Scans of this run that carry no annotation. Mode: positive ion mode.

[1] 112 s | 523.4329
strong (>30%): 184.073 505.348
medium (5-30%): 185.076 104.107 124.999 105.110
weak (<5%): 340.292 86.097

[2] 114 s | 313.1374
strong (>30%): 149.022 91.054 205.085
medium (5-30%): 220.124 235.147 95.083
weak (<5%): 295.229 221.131

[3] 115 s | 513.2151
strong (>30%): 457.151
medium (5-30%): 513.212

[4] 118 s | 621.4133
strong (>30%): 184.071 561.304 505.284 522.251 562.297 558.451 322.210 463.221
medium (5-30%): 561.379 619.354 458.210 104.106 560.309 543.391

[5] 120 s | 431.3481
strong (>30%): 431.348
medium (5-30%): 413.339 403.358 277.220
weak (<5%): 184.073 413.361 312.307 301.248 231.207 179.180

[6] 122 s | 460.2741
strong (>30%): 460.275 119.084 415.210 417.235
medium (5-30%): 135.080 425.313 176.991 399.226
weak (<5%): 93.069 147.114 281.136 147.063 135.117 88.114

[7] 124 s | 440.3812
strong (>30%): 440.383 240.151 241.152 423.356
medium (5-30%): 239.149 133.085 89.060 134.088 405.346 422.316 135.092 422.364 387.328 320.198

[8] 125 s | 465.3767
strong (>30%): 259.011 213.051 283.173 465.379
medium (5-30%): 195.039 429.334 447.172 89.063 409.120 133.084 293.305 443.333 113.000 281.049

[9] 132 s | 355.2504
strong (>30%): 295.194 313.204
weak (<5%): 331.217

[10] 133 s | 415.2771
strong (>30%): 295.194 415.282 313.205
medium (5-30%): 355.216 119.085 331.216
weak (<5%): 355.251

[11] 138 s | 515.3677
strong (>30%): 515.370
medium (5-30%): 265.177 273.182 247.165 291.192
weak (<5%): 455.316 455.358 395.243 497.437 513.722 323.224 462.400 416.223 100.111

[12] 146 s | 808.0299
strong (>30%): 546.352
medium (5-30%): 487.278 808.031 547.353
weak (<5%): 104.107

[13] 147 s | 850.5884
strong (>30%): 850.591 546.353
medium (5-30%): 487.280 465.234 568.334

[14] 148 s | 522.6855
strong (>30%): 184.072 504.346
medium (5-30%): 477.225 492.295 104.106 403.214 504.405 505.419 88.115 501.298 124.998 478.223 460.222 500.801

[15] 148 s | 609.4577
strong (>30%): 609.460
medium (5-30%): 86.097 538.387
weak (<5%): 198.087 71.073 327.228 524.368 104.105 448.202

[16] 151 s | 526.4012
strong (>30%): 184.072 508.366 185.076 186.077
medium (5-30%): 104.107 105.110 124.999 343.311
weak (<5%): 86.097 524.684 465.233

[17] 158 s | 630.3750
strong (>30%): 630.379 531.273
medium (5-30%): 119.085 100.112 397.200 263.127 133.064 600.310 411.178
weak (<5%): 600.818 572.369 235.149 307.116 548.363

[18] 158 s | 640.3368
strong (>30%): 584.251
medium (5-30%): 583.249 528.188 527.186 339.027 395.090
weak (<5%): 396.094 471.120 338.025 582.244 526.182

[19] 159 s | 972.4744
strong (>30%): 637.306 654.332
medium (5-30%): 972.483 638.310 581.242 655.336

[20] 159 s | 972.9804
strong (>30%): 637.306 638.310
medium (5-30%): 654.332 972.985 655.336 581.242 582.246 639.311

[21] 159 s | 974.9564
strong (>30%): 637.306 659.288 974.961
medium (5-30%): 638.309 581.243 654.332 660.292
weak (<5%): 655.334

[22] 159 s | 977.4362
strong (>30%): 659.288 977.440
medium (5-30%): 660.292

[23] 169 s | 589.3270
strong (>30%): 589.327 59.062

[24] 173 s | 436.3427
strong (>30%): 436.347 149.021 391.283
medium (5-30%): 167.033 335.223 279.157 401.340 133.090 195.120
weak (<5%): 223.115 71.089 419.237 261.150

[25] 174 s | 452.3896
strong (>30%): 452.392 435.366 239.149
medium (5-30%): 133.085 417.333 417.361 89.063 416.358 434.361
weak (<5%): 71.084

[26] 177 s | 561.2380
strong (>30%): 561.236
medium (5-30%): 502.297
weak (<5%): 543.482 501.291 405.369 307.264 335.291 525.465 505.179 263.108 153.132 104.106

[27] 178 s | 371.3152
strong (>30%): 355.071 266.998
medium (5-30%): 285.009 129.054 371.318 281.050 310.309 250.968 73.048 265.019 268.979 241.176 248.985 356.065

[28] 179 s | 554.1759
strong (>30%): 371.100 355.069
medium (5-30%): 223.063 281.050 554.177 266.999 420.186 537.149 207.032 299.060 297.082
weak (<5%): 519.137 537.436 285.009

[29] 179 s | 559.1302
strong (>30%): 559.130
weak (<5%): 500.316 523.445 541.465 411.317 374.099 360.063 415.360 305.249 281.046 499.319 270.993 119.083 411.098

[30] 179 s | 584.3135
strong (>30%): 539.251 584.315 567.454 220.177 371.226 373.096
medium (5-30%): 159.080 549.446 497.284 483.194 133.064 231.076 219.177 301.141

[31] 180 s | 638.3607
strong (>30%): 582.247
medium (5-30%): 526.183 581.242 100.113 337.025 525.179 394.096
weak (<5%): 470.121 553.249 543.049 338.026 539.250

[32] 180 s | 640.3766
strong (>30%): 640.368 580.362 583.247
medium (5-30%): 584.256 558.387 102.127 88.115

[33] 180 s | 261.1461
strong (>30%): 98.975 140.004 160.037
medium (5-30%): 227.161 222.872 159.033 141.039 160.001 117.987 158.010 141.003
weak (<5%): 99.976

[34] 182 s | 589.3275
strong (>30%): 589.324 59.062
weak (<5%): 531.266

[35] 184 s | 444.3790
strong (>30%): 444.378 59.062 324.229
medium (5-30%): 310.206 323.226 427.370 395.335 342.240 427.344 395.319 384.291 381.366 381.386 311.291

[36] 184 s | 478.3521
strong (>30%): 88.112
medium (5-30%): 478.347 88.076

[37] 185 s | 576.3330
strong (>30%): 531.275 576.332 119.085
medium (5-30%): 558.460 397.199 263.129 559.470 411.177 307.121 133.063 540.445
weak (<5%): 535.233 88.112

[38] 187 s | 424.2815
strong (>30%): 323.224 341.234
weak (<5%): 359.246 364.249 383.245 424.278 407.339

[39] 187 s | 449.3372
strong (>30%): 367.280 389.256
medium (5-30%): 59.062 407.263 104.992 413.336 431.352 431.391 315.225 239.145
weak (<5%): 389.307

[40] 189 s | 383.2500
strong (>30%): 323.225 341.236 383.255
weak (<5%): 359.246

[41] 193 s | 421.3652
strong (>30%): 421.364
medium (5-30%): 339.205
weak (<5%): 169.026 380.227 403.314 321.143 403.358 338.204 389.296 357.212 314.006 326.039 313.018 383.251

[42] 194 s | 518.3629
strong (>30%): 518.363 459.248
medium (5-30%): 338.201 381.303 356.210 364.359 346.350 483.368 313.273 500.458 458.245 458.309 159.065 104.108

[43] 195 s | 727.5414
strong (>30%): 667.518
medium (5-30%): 443.267 309.210 727.540 383.246
weak (<5%): 327.220

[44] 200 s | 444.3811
strong (>30%): 444.379 59.062 324.229
medium (5-30%): 342.240 323.226 384.251 381.370 310.213 341.236 427.376 409.368 311.295
weak (<5%): 199.168 384.285

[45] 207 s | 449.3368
strong (>30%): 59.062
medium (5-30%): 431.086 414.326 431.353 389.271

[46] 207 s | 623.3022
strong (>30%): 623.302
medium (5-30%): 563.330 563.216 59.061
weak (<5%): 605.435 503.197 59.068 59.076 406.369

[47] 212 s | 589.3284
strong (>30%): 589.326
medium (5-30%): 59.062
weak (<5%): 317.186

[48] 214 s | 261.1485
strong (>30%): 98.974 140.002 159.031 99.980 177.051
medium (5-30%): 160.037 158.996 201.065 141.004 160.000
weak (<5%): 173.134

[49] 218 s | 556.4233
strong (>30%): 556.421 177.089
medium (5-30%): 371.204 133.064
weak (<5%): 521.444 539.453 554.623 251.090 521.383 554.647 496.226

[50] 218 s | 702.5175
strong (>30%): 702.514
medium (5-30%): 177.089
weak (<5%): 503.279 133.063 397.215 184.071

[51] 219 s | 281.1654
strong (>30%): 151.028 150.025 149.023
medium (5-30%): 207.091 281.161 122.031 206.089 205.089
weak (<5%): 100.972

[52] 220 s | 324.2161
strong (>30%): 149.021 279.159 324.214 205.085
medium (5-30%): 242.247 262.976 115.078 146.066
weak (<5%): 55.056 83.086

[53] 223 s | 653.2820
strong (>30%): 653.282 597.220
medium (5-30%): 541.156 636.334
weak (<5%): 409.062 329.097 485.092 353.001 580.265 593.251

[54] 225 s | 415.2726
strong (>30%): 415.271
medium (5-30%): 119.085
weak (<5%): 303.149 302.141 107.088 380.373 234.920 91.057 355.109 121.097 88.111

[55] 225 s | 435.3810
strong (>30%): 435.377
medium (5-30%): 417.374
weak (<5%): 392.978 88.113 135.112 277.213 417.334 161.101 361.112

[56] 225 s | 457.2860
strong (>30%): 457.286 401.222
medium (5-30%): 397.290 323.222 337.240 345.162 415.307 289.098 341.236 397.261
weak (<5%): 355.246 173.042

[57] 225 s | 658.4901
strong (>30%): 658.488 177.089
weak (<5%): 459.260 133.063 133.087 656.369 641.417 385.228

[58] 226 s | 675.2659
strong (>30%): 675.264
medium (5-30%): 407.139 615.430
weak (<5%): 184.071 615.179 615.497 584.375

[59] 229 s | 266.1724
strong (>30%): 266.172 150.025 149.022
medium (5-30%): 249.168 138.966
weak (<5%): 206.090 107.967 121.027 192.960

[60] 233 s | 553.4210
strong (>30%): 553.419
medium (5-30%): 517.456 535.474 493.351 536.465 489.467
weak (<5%): 518.464 59.062 517.475 499.451 493.321 59.071 490.460 535.407

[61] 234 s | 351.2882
strong (>30%): 351.286
weak (<5%): 97.102 334.316 81.070 69.070

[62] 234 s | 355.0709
strong (>30%): 355.070 267.001
medium (5-30%): 339.041 337.317 250.967 323.293 73.049 305.283 69.071 338.339 295.200 268.976 285.010
weak (<5%): 81.067

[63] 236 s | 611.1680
strong (>30%): 355.066 611.167 363.174 371.097 419.230
medium (5-30%): 281.048 221.082 475.293 185.023 285.013 593.404 223.058 59.065 251.047

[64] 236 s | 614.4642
strong (>30%): 614.464 177.090
medium (5-30%): 415.236
weak (<5%): 133.062 355.070

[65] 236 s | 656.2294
strong (>30%): 656.227
medium (5-30%): 597.415 445.115 371.101 639.310
weak (<5%): 266.168 583.258 473.417 88.111 596.325 583.241 266.996

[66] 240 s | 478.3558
strong (>30%): 88.113
medium (5-30%): 88.076 478.353

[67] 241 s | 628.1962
strong (>30%): 371.101 355.068 628.191
medium (5-30%): 445.120 281.049 223.064 266.998 593.162 341.016 429.085 207.028 149.042 241.072
weak (<5%): 297.081

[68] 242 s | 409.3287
strong (>30%): 409.328
medium (5-30%): 149.022 392.290 150.025
weak (<5%): 391.360 280.163 167.033 392.354 377.338 279.162 71.087 168.035 261.148 196.125

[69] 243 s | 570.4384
strong (>30%): 570.437 177.090
medium (5-30%): 371.207 133.064
weak (<5%): 489.464

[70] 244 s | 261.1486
strong (>30%): 98.975 140.002 159.033
medium (5-30%): 160.034 141.004 201.059 200.055 177.045 99.985 158.995 99.977 133.095

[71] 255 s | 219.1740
strong (>30%): 219.173 98.975
medium (5-30%): 203.142 159.032 119.085
weak (<5%): 177.042 133.100 116.985 158.994 121.100 145.098 161.131 129.068 54.989

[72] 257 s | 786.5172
strong (>30%): 786.520 184.073
medium (5-30%): 768.553 59.061
weak (<5%): 617.308 59.068 701.399 193.121 125.001 524.372

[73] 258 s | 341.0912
strong (>30%): 341.094
medium (5-30%): 281.051 152.063 229.038 167.083 265.065 165.069
weak (<5%): 280.968 161.129 299.255 67.061 119.084 235.239 166.076

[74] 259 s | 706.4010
strong (>30%): 706.403
medium (5-30%): 88.111 415.297 184.072 184.080 644.905 414.302
weak (<5%): 648.468 418.215 689.543 413.270 100.109

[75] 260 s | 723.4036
strong (>30%): 723.399
medium (5-30%): 59.061 540.477
weak (<5%): 184.074 605.440 664.438 550.019 663.400 219.177 436.274 641.281

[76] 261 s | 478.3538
strong (>30%): 88.112
medium (5-30%): 88.076 478.352
weak (<5%): 461.361

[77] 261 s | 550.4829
strong (>30%): 550.483
medium (5-30%): 88.112 490.257 497.438 515.437 165.090 319.234 317.101 508.272 97.099
weak (<5%): 463.384 184.070 335.111 533.453

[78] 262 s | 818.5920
strong (>30%): 818.591
medium (5-30%): 800.581 184.072 759.453 635.462
weak (<5%): 782.560 758.396 747.458 678.480

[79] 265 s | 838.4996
strong (>30%): 838.497
medium (5-30%): 779.480 655.492 184.073 620.335 820.550
weak (<5%): 780.563 402.163 835.828 256.073 820.598 88.112

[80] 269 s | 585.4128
strong (>30%): 585.412
medium (5-30%): 177.090
weak (<5%): 178.093 371.206 133.063 583.528 372.208 441.321 567.407

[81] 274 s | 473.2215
strong (>30%): 417.160 473.223
medium (5-30%): 147.020 361.097 165.031 305.034
weak (<5%): 229.002 147.116 210.992

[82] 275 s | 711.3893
strong (>30%): 711.387 652.409
medium (5-30%): 528.421 693.213 88.114 59.060
weak (<5%): 675.549

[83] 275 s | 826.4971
strong (>30%): 826.498
medium (5-30%): 808.575
weak (<5%): 608.329 184.072 390.164 823.842 261.143 185.078

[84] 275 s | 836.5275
strong (>30%): 836.532
medium (5-30%): 777.460 653.477
weak (<5%): 819.496 707.392 763.432 184.072 818.593 595.467 833.878 826.506

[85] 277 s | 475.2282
strong (>30%): 419.163 475.225
medium (5-30%): 418.160 363.101 147.020 417.154 419.255
weak (<5%): 362.099 363.197 165.031 306.036 148.024 363.170 419.228

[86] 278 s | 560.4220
strong (>30%): 560.421 88.113
medium (5-30%): 417.249
weak (<5%): 473.317 361.189 334.279 88.077 165.093 305.125

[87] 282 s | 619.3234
strong (>30%): 509.190 453.123 565.244 279.113 601.435 271.204
medium (5-30%): 431.138 601.467 542.921 339.244 223.051 215.146 525.906 397.054

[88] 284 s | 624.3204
strong (>30%): 624.320
medium (5-30%): 512.193 568.257 511.192
weak (<5%): 567.254 455.129 456.131 223.051 224.055 510.188 435.160 280.118 337.183 336.180

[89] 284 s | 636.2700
strong (>30%): 621.315
medium (5-30%): 624.329 509.186 619.300 279.112 511.194 565.254 435.163 224.052 576.453 281.115 453.122 219.165 583.415

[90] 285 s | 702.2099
strong (>30%): 702.213 355.070 371.101 429.089 445.120 341.018
medium (5-30%): 644.294 281.051 223.063 667.176 297.082 266.999 359.028 643.292

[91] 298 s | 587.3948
strong (>30%): 587.390
weak (<5%): 250.175 552.332 570.350 527.468 334.176 352.184 527.230 519.453 506.466 457.173 453.313 119.085 433.154

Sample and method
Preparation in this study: Serum lipid extraction.
Method: LC-QTOF positive mode
Run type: pooled QC
Project: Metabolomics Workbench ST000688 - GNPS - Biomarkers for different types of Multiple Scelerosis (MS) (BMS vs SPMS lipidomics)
